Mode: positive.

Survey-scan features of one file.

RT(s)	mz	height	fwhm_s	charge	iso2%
80	146.097	7.3e1	3	-	-
80	185.013	2.2e2	4	1	-
85	133.036	8.3e1	6	-	-
86	150.062	1.6e2	6	-	-
89	113.029	9.2e1	6	-	-
89	242.995	3.2e2	4	1	15
89	169.017	2.8e2	4	1	-
89	449.979	1.2e2	3	-	-
89	143.037	9.5e1	4	-	-
89	141.022	8.7e1	3	-	-
89	125.026	8.7e1	4	-	-
89	227.021	8.2e1	5	-	-
89	450.985	8.2e1	4	1	-
89	461.979	7.4e1	2	-	-
90	438.984	1.3e2	4	-	-
91	437.981	2.2e2	4	-	-
91	393.989	2.1e2	4	1	-
91	129.021	1.8e2	5	-	-
91	337.095	2.2e2	4	2	-
91	139.006	1.7e2	5	-	-
91	438.990	1.6e2	5	-	-
92	337.092	1.8e2	5	2	-
106	123.047	1.8e2	12	-	-
108	643.176	2.1e2	3	1	-
109	322.088	3.7e2	3	2	-
109	514.138	7.3e1	5	-	-
110	332.142	1.6e2	3	1	-
110	204.139	2.1e2	3	-	-
111	113.037	8.1e1	4	-	-
113	182.082	5.8e2	5	-	-
113	165.057	4.0e2	5	-	-
113	613.168	3.2e2	3	1	-
113	136.079	2.1e2	5	1	-
113	308.090	9.3e1	3	-	-
113	183.091	8.9e1	5	-	-
113	147.048	7.9e1	5	-	-
113	408.006	7.6e1	4	-	-
113	307.083	3.2e2	4	2	-
113	101.025	1.3e2	5	-	-
113	346.062	1.3e2	3	1	-
